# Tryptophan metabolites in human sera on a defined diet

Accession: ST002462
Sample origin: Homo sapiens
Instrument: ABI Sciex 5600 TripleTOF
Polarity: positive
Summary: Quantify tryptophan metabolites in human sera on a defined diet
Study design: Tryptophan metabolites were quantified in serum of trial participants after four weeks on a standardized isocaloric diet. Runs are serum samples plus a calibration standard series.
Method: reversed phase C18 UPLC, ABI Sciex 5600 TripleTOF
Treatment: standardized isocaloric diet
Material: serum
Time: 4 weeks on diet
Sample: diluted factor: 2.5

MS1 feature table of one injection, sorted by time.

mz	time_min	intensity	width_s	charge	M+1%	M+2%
180.122	1.61	1.2e2	9	-	-	-
74.065	1.61	1.1e2	30	-	-	-
211.132	1.61	8.1e1	34	-	-	-
155.194	1.61	7.8e1	39	-	-	-
75.049	1.61	6.9e1	53	-	-	-
167.123	1.61	6.0e1	37	-	-	-
183.134	1.65	6.2e1	16	-	-	-
253.211	1.69	8.6e1	28	-	-	-
212.116	1.69	7.7e1	18	-	-	-
227.167	1.69	6.8e1	28	-	-	-
339.311	1.69	5.9e1	21	-	-	-
129.081	1.73	9.1e2	21	-	-	-
225.284	1.73	6.9e2	18	-	-	-
391.334	1.73	5.9e2	14	-	-	-
133.942	1.73	4.9e2	37	-	-	-
201.978	1.73	3.7e2	14	-	-	-
465.508	1.73	3.7e2	14	-	-	-
371.149	1.73	3.5e2	12	-	-	-
384.353	1.73	3.4e2	18	-	-	-
158.134	1.73	3.2e2	14	-	-	-
383.340	1.73	2.9e2	9	-	-	-
202.128	1.73	2.9e2	14	-	-	-
218.127	1.73	2.8e2	12	-	-	-
110.070	1.73	2.6e2	30	-	-	-
154.066	1.73	2.6e2	14	-	-	-
226.286	1.73	2.6e2	14	-	-	-
271.295	1.73	2.6e2	41	-	-	-
179.126	1.73	2.4e2	14	-	-	-
247.078	1.73	2.4e2	9	-	-	-
351.349	1.73	2.3e2	18	-	-	-
203.994	1.73	2.1e2	14	-	-	-
158.098	1.73	2.0e2	30	-	-	-
157.983	1.73	2.0e2	9	-	-	-
99.052	1.73	2.0e2	14	-	-	-
279.194	1.73	2.0e2	18	-	-	-
236.201	1.73	1.9e2	9	-	-	-
373.152	1.73	1.9e2	14	-	-	-
113.142	1.73	1.9e2	14	-	-	-
177.073	1.73	1.9e2	14	-	-	-
368.351	1.73	1.9e2	18	-	-	-
187.079	1.73	1.9e2	7	-	-	-
235.196	1.73	1.7e2	48	-	-	-
371.365	1.73	1.6e2	16	-	-	-
297.293	1.73	1.5e2	41	-	-	-
369.362	1.73	1.5e2	18	-	-	-
169.213	1.73	1.5e2	32	-	-	-
127.160	1.73	1.4e2	18	-	-	-
188.150	1.73	1.4e2	14	-	-	-
154.103	1.73	1.4e2	16	-	-	-
141.178	1.73	1.4e2	21	-	-	-
135.058	1.73	1.3e2	14	-	-	-
143.123	1.73	1.2e2	44	-	-	-
141.107	1.73	1.2e2	23	-	-	-
342.140	1.73	1.2e2	14	-	-	-
224.094	1.73	1.2e2	25	-	-	-
181.118	1.73	1.2e2	32	-	-	-
109.912	1.73	1.1e2	14	-	-	-
159.060	1.73	1.1e2	30	-	-	-
135.130	1.73	1.1e2	37	-	-	-
142.100	1.73	9.7e1	32	-	-	-
125.107	1.73	9.6e1	39	-	-	-
111.128	1.73	9.5e1	23	-	-	-
172.152	1.73	9.5e1	25	-	-	-
168.119	1.73	9.4e1	14	-	-	-
121.112	1.73	8.9e1	44	-	-	-
97.074	1.73	8.9e1	16	-	-	-
175.994	1.73	8.4e1	11	-	-	-
150.093	1.73	8.3e1	16	-	-	-
131.131	1.73	8.3e1	28	-	-	-
125.928	1.73	8.1e1	23	-	-	-
137.936	1.73	8.0e1	41	-	-	-
135.093	1.73	7.9e1	28	-	-	-
174.131	1.73	7.6e1	32	-	-	-
115.049	1.73	7.3e1	46	-	-	-
105.079	1.73	6.9e1	44	-	-	-
282.085	1.73	6.1e1	18	-	-	-
103.048	1.73	6.0e1	28	-	-	-
87.051	1.77	2.8e2	16	-	-	-
395.384	1.77	1.5e2	18	-	-	-
100.047	1.77	9.9e1	57	-	-	-
157.080	1.77	5.9e1	18	-	-	-
313.180	1.80	7.8e2	9	-	-	-
194.140	1.80	5.9e2	12	-	-	-
127.051	1.80	5.4e2	18	-	-	-
150.946	1.80	5.2e2	21	-	-	-
140.106	1.80	5.0e2	21	-	-	-
169.115	1.80	4.8e2	7	-	-	-
141.973	1.80	4.7e2	16	-	-	-
131.942	1.80	4.7e2	28	-	-	-
107.915	1.80	4.4e2	14	-	-	-
295.190	1.80	4.1e2	21	-	-	-
367.344	1.80	4.1e2	11	-	-	-
291.986	1.80	3.9e2	18	-	-	-
241.279	1.80	3.7e2	23	-	-	-
193.142	1.80	3.5e2	12	-	-	-
126.067	1.80	3.5e2	9	-	-	-
220.206	1.80	3.4e2	16	-	-	-
358.248	1.80	3.2e2	18	-	-	-
125.072	1.80	3.2e2	14	-	-	-
149.107	1.80	3.1e2	32	-	-	-
141.082	1.80	3.0e2	14	-	-	-
132.078	1.80	2.8e2	11	-	-	-
90.061	1.80	2.7e2	9	-	-	-
83.055	1.80	2.6e2	12	-	-	-
384.347	1.80	2.5e2	30	-	-	-
279.189	1.80	2.4e2	21	-	-	-
114.101	1.80	2.3e2	14	-	-	-
96.053	1.80	2.2e2	9	-	-	-
97.110	1.80	1.9e2	7	-	-	-
281.086	1.80	1.9e2	18	-	-	-
139.090	1.80	1.8e2	11	-	-	-
242.285	1.80	1.8e2	14	-	-	-
98.069	1.80	1.7e2	25	-	-	-
115.097	1.80	1.7e2	14	-	-	-
214.131	1.80	1.7e2	16	-	-	-
355.114	1.80	1.6e2	30	-	-	-
184.116	1.80	1.5e2	18	-	-	-
81.076	1.80	1.5e2	16	-	-	-
172.115	1.80	1.5e2	28	-	-	-
109.110	1.80	1.5e2	46	-	-	-
108.054	1.80	1.5e2	14	-	-	-
239.114	1.80	1.3e2	9	-	-	-
101.068	1.80	1.3e2	18	-	-	-
211.167	1.80	1.2e2	21	-	-	-
165.108	1.80	1.1e2	28	-	-	-
148.107	1.80	1.0e2	21	-	-	-
123.093	1.80	9.4e1	34	-	-	-
175.061	1.80	9.3e1	18	-	-	-
272.299	1.80	9.3e1	18	-	-	-
88.082	1.80	9.3e1	14	-	-	-
207.196	1.80	8.1e1	25	-	-	-
81.039	1.80	7.6e1	55	-	-	-
181.139	1.80	7.6e1	30	-	-	-
167.160	1.80	7.3e1	23	-	-	-
142.064	1.80	6.7e1	23	-	-	-
290.194	1.84	3.0e2	14	-	-	-
185.112	1.84	1.1e2	25	-	-	-
143.097	1.84	8.4e1	41	-	-	-
112.049	1.84	6.4e1	25	-	-	-
198.097	1.84	6.0e1	25	-	-	-
111.090	1.84	6.0e1	39	-	-	-
94.073	1.88	9.6e1	23	-	-	-
107.094	1.88	7.3e1	37	-	-	-
82.072	1.88	6.4e1	25	-	-	-
145.147	1.88	6.0e1	18	-	-	-
186.205	1.88	5.7e1	16	-	-	-
128.082	1.92	1.2e3	9	-	-	-
155.097	1.92	9.3e2	14	-	-	-
148.947	1.92	7.6e2	46	-	-	-
109.085	1.92	5.3e2	9	-	-	-
234.118	1.92	1.7e2	90	-	-	-
146.095	1.92	8.3e1	23	-	-	-
90.911	1.92	8.2e1	32	-	-	-
257.141	1.92	7.5e1	18	-	-	-
182.084	1.92	7.2e1	11	-	-	-
255.261	1.92	7.1e1	37	-	-	-
73.070	1.92	5.7e1	39	-	-	-
188.113	1.96	1.2e2	18	-	-	-
166.915	1.96	1.1e2	18	-	-	-
121.040	1.96	8.3e1	39	-	-	-
170.134	1.96	7.4e1	21	-	-	-
168.912	2.00	5.8e1	23	-	-	-
135.940	2.03	2.6e2	46	-	-	-
184.080	2.03	1.8e2	7	-	-	-
174.976	2.03	9.7e1	23	-	-	-
124.088	2.03	8.9e1	23	-	-	-
119.098	2.03	8.2e1	53	-	-	-
221.178	2.03	8.2e1	90	-	-	-
226.936	2.03	7.8e1	14	-	-	-
162.074	2.07	3.2e2	14	-	-	-
271.124	2.07	2.7e2	11	-	-	-
145.047	2.07	1.8e2	16	-	-	-
283.860	2.07	1.4e2	11	-	-	-
369.361	2.07	1.0e2	30	-	-	-
176.946	2.07	1.0e2	51	-	-	-
158.170	2.07	7.3e1	41	-	-	-
224.095	2.07	7.3e1	23	-	-	-
136.088	2.15	7.0e2	9	-	-	-
94.073	2.15	6.3e2	9	-	-	-
146.074	2.15	3.9e2	12	-	-	-
174.073	2.15	2.5e2	9	-	-	-
150.070	2.15	1.9e2	9	-	-	-
293.889	2.15	1.8e2	21	-	-	-
173.979	2.15	9.1e1	25	-	-	-
141.973	2.19	6.2e2	11	-	-	-
149.038	2.19	5.0e2	14	-	-	-
171.015	2.19	3.2e2	14	-	-	-
98.992	2.19	3.2e2	16	-	-	-
367.345	2.19	2.7e2	7	-	-	-
144.079	2.19	2.6e2	23	-	-	-
225.984	2.19	2.4e2	14	-	-	-
203.074	2.19	2.3e2	9	-	-	-
150.035	2.19	2.3e2	14	-	-	-
117.970	2.19	2.0e2	14	-	-	-
129.984	2.19	1.9e2	9	-	-	-
253.984	2.19	1.9e2	11	-	-	-
160.113	2.19	1.8e2	18	-	-	-
142.978	2.19	1.7e2	23	-	-	-
152.086	2.19	1.5e2	34	-	-	-
351.350	2.19	1.4e2	9	-	-	-
381.327	2.19	1.4e2	16	-	-	-
179.127	2.19	1.3e2	23	-	-	-
217.885	2.19	1.3e2	57	-	-	-
223.090	2.19	1.2e2	37	-	-	-
233.128	2.19	1.2e2	21	-	-	-
134.084	2.19	1.2e2	16	-	-	-
181.070	2.19	1.2e2	16	-	-	-
99.125	2.19	1.2e2	18	-	-	-
118.949	2.19	1.1e2	11	-	-	-
217.027	2.19	1.1e2	16	-	-	-
87.951	2.19	9.8e1	18	-	-	-
177.073	2.19	9.2e1	7	-	-	-
115.061	2.19	9.0e1	21	-	-	-
169.142	2.19	9.0e1	23	-	-	-
140.084	2.19	8.8e1	71	-	-	-
138.069	2.19	7.8e1	57	-	-	-
242.282	2.19	7.7e1	44	-	-	-
90.513	2.19	6.6e1	9	-	-	-
122.094	2.19	6.6e1	16	-	-	-
131.129	2.19	5.7e1	14	-	-	-
234.046	2.23	8.6e2	11	-	-	-
155.018	2.23	6.1e2	9	-	-	-
173.096	2.23	5.2e2	9	-	-	-
203.995	2.23	5.0e2	11	-	-	-
175.995	2.23	3.1e2	11	1	13	-
190.012	2.23	2.9e2	9	-	-	-
73.950	2.23	2.3e2	18	-	-	-
206.999	2.23	1.6e2	11	-	-	-
100.941	2.23	1.6e2	37	-	-	-
112.086	2.23	1.6e2	25	-	-	-
156.087	2.23	9.9e1	9	-	-	-
271.299	2.23	9.6e1	12	-	-	-
354.362	2.23	6.4e1	25	-	-	-
102.021	2.23	5.6e1	21	-	-	-
189.028	2.26	3.2e2	11	-	-	-
326.126	2.26	2.3e2	14	-	-	-
187.079	2.26	2.1e2	14	-	-	-
234.008	2.26	1.4e2	23	-	-	-
165.083	2.26	1.3e2	14	-	-	-
124.052	2.26	1.2e2	14	-	-	-
72.086	2.26	1.0e2	14	-	-	-
117.067	2.26	8.7e1	16	-	-	-
69.038	2.26	6.5e1	11	-	-	-
188.088	2.30	7.8e2	9	-	-	-
91.061	2.30	7.5e2	9	-	-	-
79.060	2.30	7.3e2	9	-	-	-
77.044	2.30	7.2e2	9	-	-	-
93.077	2.30	5.2e2	7	-	-	-
148.090	2.30	5.2e2	9	-	-	-
175.026	2.30	4.9e2	9	-	-	-
118.075	2.30	3.6e2	14	-	-	-
371.360	2.30	1.4e2	25	-	-	-
392.335	2.30	7.2e1	23	-	-	-
227.164	2.34	1.1e2	28	-	-	-
229.172	2.34	6.7e1	21	-	-	-
183.131	2.38	6.6e2	9	-	-	-
200.097	2.38	2.3e2	14	-	-	-
182.102	2.38	1.3e2	25	-	-	-
153.142	2.38	1.1e2	51	-	-	-
281.084	2.38	9.1e1	14	-	-	-
111.126	2.38	8.9e1	25	-	-	-
104.018	2.38	7.9e1	39	-	-	-
257.276	2.38	7.6e1	67	-	-	-
196.123	2.38	6.1e1	30	-	-	-
231.196	2.42	9.5e2	12	-	-	-
101.069	2.42	1.3e2	16	-	-	-
246.891	2.42	1.1e2	21	-	-	-
128.044	2.42	6.7e1	21	-	-	-
88.082	2.42	6.4e1	21	-	-	-
247.157	2.46	1.1e3	9	1	19	-
298.151	2.46	1.1e2	14	-	-	-
196.934	2.46	9.8e1	23	-	-	-
171.166	2.46	7.9e1	57	-	-	-
241.910	2.46	7.3e1	18	-	-	-
160.979	2.46	6.5e1	16	-	-	-
230.129	2.49	1.5e2	25	-	-	-
184.904	2.49	6.9e1	25	-	-	-
150.039	2.49	6.7e1	23	-	-	-
172.116	2.53	1.4e2	23	-	-	-
263.072	2.53	1.4e2	14	-	-	-
234.010	2.53	1.1e2	16	-	-	-
151.126	2.53	8.9e1	18	-	-	-
143.095	2.53	8.1e1	57	-	-	-
138.000	2.53	6.0e1	16	-	-	-
188.110	2.53	5.8e1	18	-	-	-
141.002	2.57	2.5e2	55	-	-	-
210.953	2.57	1.1e2	14	-	-	-
126.069	2.57	1.1e2	16	-	-	-
158.134	2.57	8.8e1	55	-	-	-
155.988	2.57	6.9e1	28	-	-	-
143.950	2.57	6.9e1	34	-	-	-
183.099	2.57	6.4e1	23	-	-	-
170.135	2.57	6.3e1	18	-	-	-
139.976	2.57	5.9e1	30	-	-	-
197.984	2.57	5.7e1	14	-	-	-
156.082	2.57	5.6e1	23	-	-	-
156.982	2.61	3.0e2	44	-	-	-
149.107	2.61	2.8e2	30	-	-	-
131.981	2.61	2.3e2	25	-	-	-
185.103	2.61	2.0e2	16	-	-	-
101.973	2.61	1.8e2	71	-	-	-
167.935	2.61	1.8e2	53	-	-	-
165.108	2.61	1.2e2	14	-	-	-
135.091	2.61	9.2e1	18	-	-	-
55.011	2.65	2.5e2	30	-	-	-
293.891	2.65	1.2e2	28	-	-	-
147.128	2.65	1.2e2	62	-	-	-
202.974	2.65	9.4e1	57	-	-	-
166.065	2.65	9.0e1	11	-	-	-
181.950	2.65	6.2e1	16	-	-	-
186.976	2.69	6.6e2	37	-	-	-
143.973	2.69	6.0e2	62	-	-	-
195.934	2.69	5.6e2	41	-	-	-
99.977	2.69	4.8e2	39	-	-	-
159.979	2.69	4.3e2	25	-	-	-
219.199	2.69	3.7e2	60	-	-	-
391.334	2.69	3.5e2	30	-	-	-
236.965	2.69	3.3e2	25	-	-	-
190.128	2.69	2.9e2	16	-	-	-
56.968	2.69	2.8e2	21	-	-	-
284.054	2.69	2.6e2	7	-	-	-
107.960	2.69	2.6e2	28	-	-	-
116.983	2.69	2.5e2	14	-	-	-
162.075	2.69	2.3e2	14	-	-	-
98.069	2.69	2.3e2	14	-	-	-
241.913	2.69	2.1e2	11	-	-	-
199.132	2.69	1.9e2	34	-	-	-
118.951	2.69	1.8e2	25	-	-	-
157.114	2.69	1.8e2	14	-	-	-
122.976	2.69	1.7e2	16	-	-	-
182.981	2.69	1.7e2	9	-	-	-
372.148	2.69	1.7e2	28	-	-	-
96.053	2.69	1.6e2	23	-	-	-
90.954	2.69	1.6e2	39	-	-	-
142.979	2.69	1.6e2	46	-	-	-
270.312	2.69	1.5e2	39	-	-	-
209.969	2.69	1.5e2	11	-	-	-
185.004	2.69	1.5e2	16	-	-	-
122.072	2.69	1.5e2	16	-	-	-
125.997	2.69	1.4e2	9	-	-	-
303.921	2.69	1.4e2	37	-	-	-
144.995	2.69	1.4e2	23	-	-	-
218.953	2.69	1.4e2	14	-	-	-
141.111	2.69	1.2e2	18	-	-	-
195.970	2.69	1.1e2	25	-	-	-
225.985	2.69	1.1e2	30	-	-	-
218.890	2.69	8.9e1	28	-	-	-
151.938	2.69	8.5e1	48	-	-	-
83.066	2.69	6.8e1	23	-	-	-
104.080	2.69	6.4e1	34	-	-	-
186.078	2.72	7.8e2	57	-	-	-
59.052	2.72	3.0e2	23	-	-	-
175.995	2.72	2.8e2	25	-	-	-
172.001	2.72	1.8e2	9	-	-	-
182.100	2.72	1.2e2	16	-	-	-
215.997	2.72	9.6e1	28	-	-	-
83.056	2.72	9.4e1	25	-	-	-
138.992	2.72	7.4e1	23	-	-	-
155.019	2.72	5.7e1	23	-	-	-
89.947	2.76	1.2e3	44	-	-	-
100.084	2.76	1.1e3	9	-	-	-
145.944	2.76	8.9e2	44	1	15	-
169.115	2.76	8.5e2	7	-	-	-
157.982	2.76	5.5e2	23	-	-	-
241.281	2.76	4.9e2	18	-	-	-
136.075	2.76	4.4e2	57	-	-	-
243.911	2.76	3.0e2	14	-	-	-
262.889	2.76	2.9e2	9	-	-	-
122.107	2.76	2.8e2	16	-	-	-
156.091	2.76	2.2e2	18	-	-	-
84.966	2.76	2.2e2	74	-	-	-
197.147	2.76	2.2e2	18	-	-	-
358.244	2.76	2.1e2	14	-	-	-
87.951	2.76	1.9e2	28	-	-	-
253.207	2.76	1.8e2	16	-	-	-
156.118	2.76	1.7e2	28	-	-	-
125.976	2.76	1.7e2	18	-	-	-
202.129	2.76	1.5e2	11	-	-	-
103.965	2.76	1.5e2	30	-	-	-
139.052	2.76	1.3e2	23	-	-	-
139.089	2.76	1.3e2	18	-	-	-
250.069	2.76	1.3e2	11	-	-	-
155.196	2.76	1.3e2	23	-	-	-
111.054	2.76	1.2e2	32	-	-	-
85.108	2.76	1.2e2	18	-	-	-
154.982	2.76	1.2e2	18	-	-	-
109.039	2.76	1.2e2	34	-	-	-
383.341	2.76	1.2e2	25	-	-	-
142.100	2.76	1.1e2	39	-	-	-
175.137	2.76	1.1e2	32	-	-	-
172.995	2.76	1.0e2	97	-	-	-
125.071	2.76	1.0e2	30	-	-	-
131.964	2.76	9.5e1	21	-	-	-
102.022	2.76	7.2e1	18	-	-	-
97.975	2.80	5.7e2	44	-	-	-
71.934	2.80	3.5e2	21	-	-	-
69.998	2.80	1.7e2	67	-	-	-
143.050	2.84	3.9e2	14	-	-	-
145.969	2.84	3.5e2	34	-	-	-
163.130	2.84	2.6e2	14	-	-	-
